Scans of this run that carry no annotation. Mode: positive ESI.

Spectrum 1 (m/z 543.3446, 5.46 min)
104.1085 (56), 146.9843 (12), 184.0702 (16), 341.3069 (25), 477.2273 (13), 487.2796 (86), 488.2832 (10), 495.2427 (13), 500.8020 (10), 506.3721 (10), 507.4940 (9), 524.3691 (20), 525.3727 (11), 543.3480 (100)

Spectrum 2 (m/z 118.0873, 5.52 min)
87.0962 (3), 94.9434 (5), 104.0171 (5), 105.9233 (7), 116.0049 (8), 118.0869 (100)

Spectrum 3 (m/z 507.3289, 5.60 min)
120.9678 (5), 167.1400 (6), 203.9504 (7), 341.3105 (10), 348.1101 (6), 367.3181 (30), 368.3264 (6), 461.2621 (6), 478.3173 (5), 486.6875 (6), 490.3315 (7), 504.3017 (20), 505.3036 (22), 507.3271 (100)

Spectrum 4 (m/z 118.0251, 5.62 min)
108.9960 (100)

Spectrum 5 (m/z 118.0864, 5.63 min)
116.0078 (31), 118.0865 (100)

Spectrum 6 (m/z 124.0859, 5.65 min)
82.9485 (8), 83.0798 (15), 90.0173 (5), 99.9506 (14), 109.0401 (12), 124.0883 (100)

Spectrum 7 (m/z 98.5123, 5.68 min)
77.9998 (50), 79.0183 (57), 87.0015 (61), 89.9537 (66), 90.9466 (61), 96.0086 (100)

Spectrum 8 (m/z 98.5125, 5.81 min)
78.0007 (18), 86.0055 (14), 87.0053 (44), 87.0546 (17), 96.0096 (100)

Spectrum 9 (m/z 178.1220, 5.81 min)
101.0024 (49), 119.0475 (11), 126.0105 (7), 134.9597 (11), 136.9745 (9), 140.0283 (10), 140.0499 (6), 147.0041 (18), 173.0274 (5), 178.1202 (100)

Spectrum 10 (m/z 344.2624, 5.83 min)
76.0208 (11), 121.1095 (12), 140.9930 (10), 169.9773 (12), 180.9499 (10), 184.9811 (12), 198.9913 (11), 240.2406 (17), 255.0410 (13), 321.1641 (11), 327.2371 (23), 342.2264 (11), 342.3105 (12), 344.2629 (100)

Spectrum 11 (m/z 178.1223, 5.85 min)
101.0686 (8), 116.9891 (6), 119.0456 (9), 134.9550 (6), 141.0003 (6), 148.0039 (12), 152.9413 (11), 170.9907 (8), 178.1245 (100)

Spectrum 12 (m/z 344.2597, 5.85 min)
81.0710 (8), 87.0280 (7), 117.9967 (8), 147.0150 (9), 163.0790 (9), 171.1146 (8), 173.9591 (7), 199.1795 (7), 227.9398 (8), 240.2128 (8), 240.2634 (25), 291.0830 (10), 304.2059 (7), 344.2636 (100)

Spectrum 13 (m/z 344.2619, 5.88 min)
84.0876 (9), 118.9989 (9), 151.0740 (9), 156.0443 (9), 180.9828 (9), 225.1914 (11), 240.2431 (11), 240.2716 (26), 246.9610 (13), 304.1823 (11), 311.1263 (9), 320.2581 (11), 327.2431 (10), 344.2625 (100)

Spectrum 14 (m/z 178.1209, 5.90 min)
91.0537 (7), 101.0040 (42), 101.9529 (7), 116.0050 (6), 119.0492 (13), 123.0273 (5), 133.9157 (8), 146.0103 (6), 148.1679 (4), 152.9674 (8), 167.0263 (5), 168.9623 (5), 178.1230 (100)

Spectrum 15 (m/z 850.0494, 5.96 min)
184.0724 (21), 299.0583 (11), 314.1049 (10), 329.9827 (14), 420.3079 (10), 503.3396 (10), 655.9670 (10), 675.9667 (18), 687.9548 (12), 791.2332 (11), 808.0016 (100), 809.0065 (21), 821.0131 (10), 850.0532 (37)

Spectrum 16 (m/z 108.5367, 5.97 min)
76.9998 (35), 86.0052 (26), 87.0036 (37), 95.0085 (62), 96.0102 (60), 97.0009 (33), 98.0133 (65), 104.0159 (100), 105.0161 (37)

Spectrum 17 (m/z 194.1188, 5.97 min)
95.0850 (10), 120.9688 (5), 134.9958 (8), 135.0407 (40), 149.9597 (5), 150.9464 (12), 194.1155 (100)

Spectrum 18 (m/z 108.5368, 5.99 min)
77.9960 (41), 95.0125 (86), 96.0100 (100), 98.0148 (91), 99.0192 (30), 105.0139 (74)

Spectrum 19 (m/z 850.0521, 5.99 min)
104.1099 (13), 139.0755 (11), 172.1385 (12), 319.9336 (15), 341.3136 (11), 431.9574 (11), 543.8598 (12), 754.3923 (11), 760.2146 (11), 808.0046 (100), 809.0051 (29), 826.0707 (13), 845.7662 (13), 850.0584 (43)

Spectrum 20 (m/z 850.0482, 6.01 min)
184.0717 (18), 189.1142 (12), 655.9887 (13), 675.9821 (31), 718.9543 (15), 729.0736 (13), 736.2314 (15), 746.6196 (19), 803.8633 (13), 808.0014 (100), 808.9941 (21), 833.5940 (17), 844.5998 (17), 850.0458 (42)

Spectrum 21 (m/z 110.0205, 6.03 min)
77.9995 (11), 85.0476 (10), 87.0042 (100), 88.0249 (12), 95.0076 (10), 95.9848 (10), 96.0099 (47), 97.0110 (10), 99.0147 (20), 99.9491 (8), 101.0202 (11), 105.0143 (9), 106.0157 (11), 110.0190 (10)

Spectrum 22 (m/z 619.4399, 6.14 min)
86.0958 (5), 125.0004 (4), 133.0833 (4), 184.0741 (16), 339.3078 (5), 341.3108 (6), 443.2504 (4), 500.8203 (4), 537.0217 (4), 599.2386 (4), 614.9972 (6), 616.4889 (4), 617.6180 (4), 619.4424 (100)

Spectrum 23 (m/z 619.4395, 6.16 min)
145.0672 (8), 159.0788 (7), 165.1687 (11), 184.0752 (15), 238.8886 (10), 280.8847 (7), 283.0312 (11), 341.3054 (11), 347.0013 (7), 378.0941 (10), 443.2450 (8), 459.8754 (8), 462.8732 (8), 619.4407 (100)

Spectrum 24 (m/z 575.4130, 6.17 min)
128.1130 (6), 139.1525 (6), 152.0842 (6), 184.0727 (13), 188.9179 (6), 212.8814 (8), 370.6677 (5), 376.1667 (7), 378.2921 (11), 386.9928 (6), 545.9637 (6), 572.3113 (5), 573.3664 (6), 575.4135 (100)

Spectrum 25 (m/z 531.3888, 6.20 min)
129.0533 (10), 162.9497 (10), 191.1067 (11), 277.1428 (8), 326.8254 (12), 341.0161 (8), 343.1974 (9), 366.8539 (8), 374.0555 (9), 415.0701 (8), 426.0700 (8), 487.2106 (9), 528.3331 (7), 531.3827 (100)

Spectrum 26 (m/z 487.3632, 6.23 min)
93.0691 (8), 174.0489 (8), 186.9251 (8), 188.9671 (8), 227.0058 (7), 234.9319 (9), 253.1592 (8), 331.1166 (7), 332.1158 (9), 361.7595 (10), 371.7623 (8), 410.2006 (7), 411.7668 (7), 487.3614 (100)

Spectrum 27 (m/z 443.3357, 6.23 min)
125.1334 (6), 169.0145 (5), 249.0926 (6), 309.1801 (5), 327.1860 (5), 369.4293 (5), 371.2011 (7), 377.2622 (6), 403.7389 (6), 410.7911 (7), 412.7513 (5), 441.1361 (6), 441.3060 (7), 443.3364 (100)

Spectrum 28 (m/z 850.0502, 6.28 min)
185.0756 (14), 204.0843 (13), 227.0468 (13), 328.9679 (11), 386.2310 (14), 402.1904 (12), 432.3014 (38), 552.0223 (14), 675.9910 (20), 742.8862 (16), 807.9449 (14), 808.0017 (100), 808.9977 (14), 850.0439 (31)

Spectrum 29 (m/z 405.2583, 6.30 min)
124.8312 (16), 129.0679 (12), 158.9201 (13), 176.1502 (11), 184.0740 (10), 199.0004 (16), 209.1217 (10), 227.9914 (10), 341.9278 (13), 343.2005 (23), 357.2075 (10), 384.2769 (12), 386.8381 (12), 405.2620 (100)

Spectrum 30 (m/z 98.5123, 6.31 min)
87.0040 (51), 87.0919 (15), 87.9962 (13), 96.0095 (100)

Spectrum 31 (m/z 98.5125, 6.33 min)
79.0168 (15), 87.0043 (100), 88.0228 (39), 90.9477 (12), 95.1224 (6), 96.0087 (51), 97.0101 (11)

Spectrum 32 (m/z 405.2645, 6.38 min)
91.0527 (6), 101.0055 (6), 137.0250 (6), 172.9379 (8), 267.0859 (7), 282.1167 (6), 301.1459 (11), 303.1783 (8), 357.2417 (6), 359.7893 (11), 374.2910 (9), 389.0439 (9), 403.1431 (7), 405.2635 (100)

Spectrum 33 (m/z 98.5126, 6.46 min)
87.0048 (100), 95.0077 (16), 96.0092 (63)

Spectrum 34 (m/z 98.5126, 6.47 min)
81.0714 (34), 87.0054 (100), 89.9520 (38), 95.0300 (35), 96.0092 (76), 96.9871 (50)

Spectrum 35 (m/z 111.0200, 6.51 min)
77.9940 (8), 87.0052 (100), 90.0105 (5), 90.9431 (8), 96.0095 (66), 96.9528 (5), 97.0226 (9), 98.0291 (10), 99.0136 (16), 100.0234 (10), 107.9520 (6), 108.0182 (8), 109.0094 (7), 111.0175 (7)

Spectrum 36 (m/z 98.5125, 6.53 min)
87.0053 (100), 90.9411 (8), 95.0127 (31), 96.0107 (37), 97.0102 (28)

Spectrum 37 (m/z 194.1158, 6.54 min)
135.0411 (16), 135.1075 (13), 135.8609 (7), 152.9692 (7), 169.9591 (8), 171.9539 (7), 181.0217 (15), 194.1164 (100)

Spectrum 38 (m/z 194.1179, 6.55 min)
106.9919 (8), 135.0163 (6), 135.0435 (31), 136.0463 (7), 140.9902 (12), 142.9844 (6), 154.9654 (7), 159.0110 (4), 163.9666 (5), 168.9635 (5), 180.9029 (4), 188.9643 (13), 194.1152 (100)

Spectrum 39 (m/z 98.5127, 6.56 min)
81.0440 (17), 86.0053 (35), 87.0051 (57), 88.0070 (24), 88.0229 (28), 95.0783 (34), 96.0094 (100), 97.0108 (72)

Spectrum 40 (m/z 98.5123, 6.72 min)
86.5060 (13), 87.0040 (45), 87.5034 (15), 88.0058 (14), 96.0084 (41), 96.5102 (14), 98.5135 (100)

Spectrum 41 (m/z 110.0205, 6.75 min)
86.0096 (23), 87.0041 (100), 88.0011 (13), 88.0250 (13), 95.0112 (36), 96.0100 (87), 96.8892 (19)

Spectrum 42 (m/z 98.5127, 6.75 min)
77.0006 (29), 87.0062 (100), 96.0142 (53), 97.0115 (28)

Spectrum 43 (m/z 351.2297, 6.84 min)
79.0547 (6), 84.0823 (8), 93.0687 (7), 109.1003 (6), 114.9554 (7), 123.0451 (6), 184.0812 (15), 192.0662 (9), 199.9717 (9), 264.2673 (10), 331.2021 (14), 331.3049 (14), 343.7929 (12), 351.2283 (100)

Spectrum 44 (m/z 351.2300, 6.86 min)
75.0272 (6), 103.0418 (6), 124.9975 (5), 151.0394 (5), 179.0401 (10), 184.0723 (22), 185.0761 (6), 256.0965 (5), 264.2740 (10), 316.0993 (9), 334.1183 (10), 343.7615 (6), 343.7860 (11), 351.2309 (100)

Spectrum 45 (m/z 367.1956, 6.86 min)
81.0175 (5), 143.0866 (5), 145.0999 (8), 168.0524 (7), 169.0297 (5), 193.0998 (7), 214.9868 (7), 227.0600 (5), 229.0597 (7), 247.1633 (5), 297.2065 (5), 299.1943 (9), 365.1341 (23), 367.1937 (100)

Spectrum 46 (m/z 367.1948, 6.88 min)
109.0975 (9), 116.0618 (7), 119.0150 (7), 138.0539 (8), 180.9262 (9), 186.0230 (7), 193.1093 (9), 210.0514 (7), 225.2469 (8), 236.0688 (7), 237.0771 (7), 327.1792 (9), 365.1384 (24), 367.1960 (100)

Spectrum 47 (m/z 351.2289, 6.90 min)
86.1049 (6), 95.1074 (8), 151.0355 (6), 184.0742 (21), 226.0757 (8), 240.0856 (6), 261.2258 (7), 273.9657 (7), 280.7263 (7), 294.0874 (6), 309.1501 (11), 343.2911 (13), 349.1828 (10), 351.2318 (100)

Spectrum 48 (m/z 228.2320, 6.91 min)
90.9769 (10), 98.0955 (7), 129.0571 (5), 158.9450 (6), 163.1083 (5), 163.9629 (5), 165.9636 (4), 179.1071 (4), 186.0059 (7), 188.9867 (5), 202.1316 (5), 204.1228 (5), 210.2174 (5), 228.2345 (100)

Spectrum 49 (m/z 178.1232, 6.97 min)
81.0023 (6), 101.0034 (24), 119.0502 (10), 178.1207 (100)

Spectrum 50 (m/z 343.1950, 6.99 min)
105.0684 (7), 139.0051 (5), 159.1117 (6), 160.1183 (5), 163.0356 (6), 163.0783 (8), 164.0750 (7), 207.0836 (6), 247.1195 (7), 287.2358 (9), 300.1627 (8), 305.2504 (6), 341.2737 (17), 343.1958 (100)

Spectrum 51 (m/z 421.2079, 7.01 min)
102.0607 (8), 105.0697 (7), 185.0500 (9), 198.9636 (7), 331.2090 (8), 343.1927 (100), 344.1886 (11), 359.1297 (7), 361.2029 (51), 362.2080 (11), 365.2075 (8), 417.9080 (8), 419.2803 (28), 421.2075 (15)

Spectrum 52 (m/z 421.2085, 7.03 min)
104.1076 (9), 155.0107 (9), 191.0330 (7), 271.1436 (7), 343.1549 (10), 343.1947 (100), 344.1957 (10), 361.1980 (30), 363.1262 (10), 368.7892 (9), 381.7461 (8), 389.1736 (10), 419.2721 (42), 421.2121 (17)

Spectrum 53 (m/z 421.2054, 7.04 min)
125.0016 (9), 125.1295 (9), 144.0632 (12), 176.0372 (10), 202.0209 (9), 217.0182 (10), 256.1362 (14), 343.1933 (100), 344.1868 (10), 361.1406 (9), 361.1993 (57), 362.2145 (15), 367.1990 (12), 419.2749 (17)

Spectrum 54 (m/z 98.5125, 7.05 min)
77.9990 (47), 84.0039 (24), 86.0063 (35), 87.0029 (100), 87.1051 (45), 89.0053 (29), 96.0093 (100)

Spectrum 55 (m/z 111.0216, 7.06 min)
77.9997 (73), 87.0044 (94), 88.0024 (26), 88.0230 (24), 94.0118 (22), 96.0094 (100), 97.0104 (18), 98.0154 (16), 99.0146 (82), 106.0157 (36), 109.0212 (29)

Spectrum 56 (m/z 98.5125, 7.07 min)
77.9992 (22), 87.0038 (100), 88.0245 (11), 90.9509 (20), 93.0084 (16), 95.8846 (15), 95.9946 (20), 96.0111 (82), 97.0089 (27)

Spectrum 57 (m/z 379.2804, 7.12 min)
80.9502 (80), 140.0732 (92), 187.0452 (72), 224.1025 (87), 234.9665 (65), 239.9891 (78), 250.0822 (62), 303.2227 (100), 319.1913 (85), 333.0127 (87), 337.1731 (92), 338.1647 (65), 345.1713 (67), 353.1767 (90)

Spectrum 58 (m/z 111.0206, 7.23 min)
79.0059 (10), 87.0045 (100), 88.0038 (15), 96.0100 (45), 97.0088 (23), 98.9924 (5), 99.0141 (29), 99.9822 (8), 100.0102 (8), 106.0133 (23), 107.0230 (8), 109.0114 (9)

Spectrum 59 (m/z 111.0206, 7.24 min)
77.9952 (25), 79.0233 (21), 87.0052 (100), 88.0036 (31), 89.0036 (25), 90.0126 (27), 96.0091 (98), 97.0076 (85), 99.0111 (66), 99.9478 (18), 105.0119 (21), 106.0151 (44)

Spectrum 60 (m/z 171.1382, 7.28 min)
84.9602 (7), 111.0806 (9), 129.0927 (16), 171.1399 (100)

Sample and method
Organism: Mus musculus
Acquired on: maXis
Data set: CalTech murine model autism study
Accession: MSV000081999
